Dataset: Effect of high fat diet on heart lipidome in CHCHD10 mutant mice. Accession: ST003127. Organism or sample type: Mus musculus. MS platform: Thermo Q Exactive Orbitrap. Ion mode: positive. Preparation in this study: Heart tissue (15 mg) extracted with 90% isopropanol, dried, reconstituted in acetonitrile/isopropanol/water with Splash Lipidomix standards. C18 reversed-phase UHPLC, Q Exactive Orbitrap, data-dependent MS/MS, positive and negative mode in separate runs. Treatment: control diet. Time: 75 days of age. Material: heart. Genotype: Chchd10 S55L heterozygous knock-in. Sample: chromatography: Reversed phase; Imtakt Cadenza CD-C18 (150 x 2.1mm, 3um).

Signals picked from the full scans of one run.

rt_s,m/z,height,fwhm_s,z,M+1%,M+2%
1505,866.815,1.3e6,17,1,62,23
1505,693.637,6.9e5,7,1,30,-
1505,662.717,4.2e5,8,1,47,-
1506,1090.915,2.9e5,8,1,78,52
1507,718.649,5.7e5,7,1,59,-
1507,664.946,3.5e5,164,-,-,-
1509,867.777,3.6e6,8,1,63,21
1509,589.555,3.5e6,10,1,43,-
1509,845.795,1.4e6,8,1,61,21
1509,893.792,1.3e6,11,1,62,-
1509,661.952,5.7e5,174,-,-,-
1509,972.932,4.5e5,8,1,62,-
1509,1028.956,3.6e5,11,1,94,-
1510,841.761,2.4e6,9,1,58,17
1510,946.916,1.4e6,7,1,57,-
1510,963.832,1.0e6,10,-,-,-
1510,819.778,9.7e5,9,1,59,24
1510,920.900,8.0e5,7,1,70,-
1510,591.570,6.8e5,10,1,45,-
1510,1016.899,5.1e5,10,1,66,-
1510,871.810,4.7e5,10,1,69,27
1510,1042.972,4.3e5,10,1,85,25
1510,883.749,3.6e5,6,1,63,-
1510,529.440,3.3e5,162,1,42,-
1510,918.885,2.9e5,7,1,63,-
1510,878.853,2.7e5,6,1,53,-
1511,984.893,3.1e6,11,1,74,-
1511,537.523,2.0e6,9,1,38,9
1511,990.885,1.9e6,10,1,73,-
1511,1002.941,4.9e5,10,1,72,24
1511,736.062,3.9e5,146,-,-,-
1511,857.732,2.9e5,6,-,-,-
1511,989.848,2.7e5,10,-,-,-
1511,953.793,2.7e5,7,1,88,-
1512,810.790,1.9e6,7,1,55,17
1512,937.817,1.7e6,9,-,-,-
1512,1016.957,7.0e5,10,1,71,26
1512,660.953,5.1e5,165,-,-,-
1512,815.745,4.2e5,9,1,74,-
1512,738.059,3.9e5,165,-,-,-
1514,964.870,4.3e6,9,1,71,-
1514,990.940,7.1e5,9,1,70,25
1514,969.823,5.0e5,10,1,68,-
1514,618.513,2.9e5,164,-,-,-
1514,927.776,2.8e5,7,1,62,-
1514,996.888,2.4e5,18,1,72,-
1515,911.801,1.5e6,9,1,46,12
1515,662.948,1.1e6,170,-,-,-
1515,976.925,5.0e5,9,1,58,27
1515,501.409,2.7e5,143,-,-,-
1516,914.852,3.2e6,16,1,64,-
1516,940.867,3.1e6,13,1,63,-
1516,758.569,8.0e5,5,-,-,-
1516,885.787,6.2e5,9,1,51,19
1516,919.808,4.3e5,15,1,64,-
1516,945.822,3.9e5,15,1,63,-
1516,835.603,3.7e5,5,-,-,-
1516,806.569,3.2e5,11,-,-,-
1516,510.561,3.1e5,7,-,-,-
1517,1036.922,4.8e5,15,1,66,-
1518,1127.061,2.2e6,7,1,84,39
1518,972.893,1.0e6,12,1,73,-
1518,1010.908,9.4e5,18,1,65,-
1518,876.838,3.0e5,12,1,66,-
1520,966.883,2.4e6,16,1,74,-
1520,946.878,1.8e6,11,1,66,-
1520,894.845,7.4e5,35,-,-,-
1520,971.837,3.7e5,11,1,55,-
1520,850.822,3.6e5,9,1,53,-
1522,920.863,1.3e6,12,1,61,-
1523,675.678,2.2e6,7,1,51,13
1523,680.633,8.8e5,9,1,48,14
1523,668.634,8.3e5,7,1,49,-
1523,1026.995,7.0e5,7,1,81,32
1523,895.851,4.6e5,17,1,37,-
1525,673.589,3.3e5,7,1,54,-
1525,386.378,3.2e5,9,-,-,-
1526,942.884,1.8e6,20,1,67,-
1526,735.062,3.0e5,168,-,-,-
1526,947.838,2.7e5,18,1,58,-
1526,739.056,2.5e5,160,1,46,-
1526,832.811,2.4e5,10,1,43,-
1527,916.869,4.0e6,9,1,70,22
1527,986.910,3.0e6,10,1,72,29
1527,591.571,1.8e6,9,1,47,-
1527,895.809,1.1e6,9,1,63,20
1527,1018.917,7.3e5,9,1,72,-
1527,921.824,6.3e5,9,1,62,-
1527,1012.923,5.5e5,15,1,71,-
1527,619.602,3.7e5,9,1,56,-
1527,617.587,3.6e5,11,1,49,-
1527,974.948,3.4e5,9,1,60,-
1527,991.864,3.3e5,10,-,-,-
1527,873.826,2.7e5,10,1,69,-
1528,960.894,4.7e6,10,1,70,27
1528,869.793,1.4e6,9,1,57,20
1528,737.058,7.1e5,167,-,-,-
1528,847.811,5.7e5,7,1,55,-
1528,948.932,3.9e5,7,1,72,-
1528,680.481,2.6e5,144,-,-,-
1529,565.555,1.2e6,9,1,40,8
1529,992.900,1.1e6,26,1,71,-
1529,965.849,4.5e5,9,-,-,-
1529,593.586,3.3e5,9,1,47,-
1531,934.879,3.1e6,10,1,64,-
1531,838.822,1.6e6,7,1,57,18
1531,843.778,3.9e5,7,1,54,21
1531,939.832,3.1e5,10,-,-,-
1533,968.900,1.5e6,14,1,64,-
1533,909.867,1.2e6,11,1,37,13
1533,1020.931,2.8e5,27,1,78,-
1533,1193.110,2.4e5,9,1,101,-
1536,995.918,5.5e5,15,-,-,-
1536,1038.939,3.6e5,12,1,64,-
1537,922.879,8.1e5,17,1,70,24
1538,974.909,7.7e5,10,1,67,-
1538,1000.925,2.8e5,12,1,70,-
1538,1178.099,2.8e5,9,1,96,47
1539,948.894,8.5e5,12,1,70,-
1542,970.916,9.2e5,11,1,68,-
1543,645.618,2.8e5,10,1,47,-
1544,944.901,1.8e6,12,1,70,25
1544,949.855,3.1e5,10,1,65,22
1546,918.885,3.3e6,10,1,67,23
1546,619.603,8.1e5,10,1,43,11
1546,923.840,6.1e5,10,1,62,25
1546,1014.941,4.6e5,12,1,67,-
1547,892.869,2.9e6,9,1,65,21
1548,988.926,1.4e6,10,1,66,31
1548,897.825,6.4e5,9,1,57,20
1549,962.910,1.2e6,10,1,75,-
1549,593.587,5.6e5,10,1,45,12
1549,871.809,2.3e5,9,1,65,-
1551,936.895,9.6e5,17,1,65,26
1551,866.854,9.4e5,9,1,62,21
1551,1022.948,2.3e5,14,1,67,-
1552,996.932,4.9e5,11,1,76,27
1556,950.912,5.6e5,16,1,68,23
1557,976.926,3.1e5,15,1,70,-
1562,972.933,7.3e5,11,1,74,26
1563,946.917,1.4e6,10,1,67,23
1564,951.872,2.9e5,10,1,61,29
1566,964.924,3.7e5,33,-,-,-
1566,647.635,2.6e5,10,1,51,-
1567,920.901,1.2e6,9,1,68,22
1567,1016.957,2.8e5,11,1,75,-
1567,925.856,2.7e5,9,1,62,-
1569,991.946,2.5e5,16,-,-,-
1571,894.886,3.4e5,10,1,60,20
1571,965.931,2.4e5,19,1,40,13
1583,890.891,2.7e5,10,1,68,21
1585,974.949,2.6e5,11,1,76,26
1588,948.933,3.3e5,9,1,69,20
1630,786.601,1.7e6,5,1,45,-
1630,758.570,1.4e6,5,1,45,-
1630,810.601,1.2e6,5,1,51,26
1630,834.601,8.9e5,5,1,52,26
1630,760.585,7.3e5,5,1,47,-
1630,788.615,6.6e5,5,1,44,-
1630,784.585,6.4e5,5,1,41,-
1630,782.571,5.2e5,5,-,-,-
1630,806.570,3.9e5,6,-,-,-
1630,808.585,3.6e5,5,1,50,-
1643,365.106,3.4e5,11,-,-,-
1644,808.582,4.4e6,5,1,48,-
1644,787.666,4.4e6,5,1,48,-
1644,813.685,4.4e6,5,-,-,-
1644,760.584,4.3e6,6,1,42,26
1644,758.569,4.1e6,6,1,48,-
1644,784.584,3.5e6,5,1,41,-
1644,599.503,3.5e6,5,1,42,-
1644,815.698,3.4e6,5,1,46,-
1644,834.599,3.3e6,6,1,53,-
1644,814.630,2.7e6,5,1,48,-
1644,836.614,2.6e6,5,1,53,-
1644,801.683,2.5e6,5,1,54,-
1644,744.554,2.3e6,6,1,41,-
1644,746.568,2.1e6,5,1,40,-
1644,601.519,2.0e6,5,1,42,-
1644,832.582,1.9e6,5,1,57,-
1644,759.636,1.6e6,4,-,-,-
1644,902.816,1.5e6,6,1,67,-
1644,876.801,1.4e6,6,1,59,-
1644,790.536,1.2e6,5,-,-,-
1644,816.645,1.2e6,5,-,-,-
1644,838.629,1.2e6,5,-,-,-
1644,776.558,1.1e6,5,-,-,-
1644,748.527,1.0e6,5,-,-,-
1644,766.536,1.0e6,5,1,45,-
1644,565.566,1.0e6,5,1,26,-
1644,627.535,1.0e6,5,-,-,-
1644,764.522,1.0e6,5,-,-,-
1644,900.801,9.5e5,6,1,69,-
1644,874.785,9.2e5,6,1,62,-
1644,785.651,8.7e5,4,-,-,-
1644,752.559,8.1e5,5,-,-,-
1644,734.569,7.6e5,6,-,-,-
1644,812.655,7.5e5,6,1,25,-
1644,603.535,5.9e5,5,1,30,-
1644,829.798,5.9e5,6,1,63,-
1644,780.552,5.8e5,6,-,-,-
1644,553.390,5.6e5,9,1,37,-
1644,850.785,5.3e5,6,1,53,-
1644,848.770,5.2e5,6,1,64,-
1644,774.542,4.9e5,9,-,-,-
1644,577.519,4.8e5,5,1,32,-
1644,537.535,4.7e5,6,1,38,-
1644,795.631,4.7e5,6,1,80,-
1644,926.815,4.4e5,5,1,67,-
1644,625.519,4.2e5,5,-,-,-
1644,881.757,4.1e5,6,1,67,-
1644,898.785,3.9e5,6,1,63,-
1644,526.432,3.8e5,170,-,-,-
1644,905.757,3.7e5,6,1,53,-
1644,818.614,3.5e5,5,-,-,-
1644,742.537,3.4e5,9,-,-,-
1644,766.578,3.0e5,5,-,-,-
1644,924.801,3.0e5,9,-,-,-
1644,666.687,2.8e5,5,-,-,-
1644,520.337,2.7e5,6,-,-,-
1644,702.538,2.7e5,5,3,186,-
1644,929.833,2.5e5,9,1,88,-
1644,620.596,2.5e5,4,-,-,-
1644,515.892,2.3e5,9,-,-,-
1645,430.914,8.9e5,9,1,6,-
1645,498.901,6.3e5,7,-,-,-
1645,566.889,5.3e5,6,-,-,-
1645,907.772,4.5e5,6,1,77,-
1645,817.611,4.0e5,7,-,-,-
1645,634.876,3.6e5,6,-,-,-
1645,770.852,3.5e5,7,-,-,-
1645,879.741,3.0e5,9,1,46,-
1645,447.904,2.9e5,10,-,-,-
1645,583.880,2.4e5,7,-,-,-
1646,362.926,6.4e5,9,-,-,-
1646,393.298,6.1e5,11,1,25,-
1646,923.746,5.2e5,6,1,59,-
1646,497.480,5.2e5,7,2,66,-
1646,897.731,4.5e5,5,1,67,-
1646,331.989,4.5e5,9,3,64,-
1646,921.730,4.1e5,5,1,68,-
1646,895.716,3.8e5,5,1,58,-
1646,395.411,3.4e5,7,-,-,-
1646,838.839,3.3e5,7,-,-,-
1646,569.364,2.6e5,7,1,36,-
1646,993.953,2.4e5,7,1,68,-
1647,608.877,3.4e5,10,-,-,-
1647,540.890,2.4e5,9,-,-,-
1649,409.271,3.3e5,11,1,24,-
1652,931.709,4.0e5,12,1,24,-
1652,776.759,3.3e5,10,-,-,-
1652,935.108,2.7e5,11,1,27,-
1654,760.585,3.8e6,5,1,46,15
1654,792.553,1.1e6,6,1,41,-
1654,734.569,9.7e5,5,1,41,12
1654,836.615,8.2e5,7,1,56,-
1654,931.909,5.0e5,11,1,10,-
1654,932.110,4.6e5,11,-,-,-
1654,932.310,3.3e5,12,-,-,-
1654,1164.384,3.1e5,11,2,102,-
1654,816.575,2.8e5,5,1,55,-
1655,758.569,2.0e6,6,1,51,-
1655,784.585,1.4e6,6,1,49,-
1655,834.600,1.3e6,7,1,51,-
1656,524.372,2.8e5,10,1,34,-
1666,782.570,6.2e5,5,1,47,-
1681,806.568,3.8e6,5,1,51,-
1681,808.583,2.9e6,5,1,48,-
1681,836.543,1.1e6,5,1,49,15
1681,832.583,1.0e6,8,-,-,-
1681,758.569,7.7e5,5,1,41,-
1681,904.590,7.7e5,5,-,-,-
1681,627.534,5.1e5,5,1,51,-
1681,834.598,4.0e5,5,1,55,29
1681,887.563,2.9e5,9,-,-,-
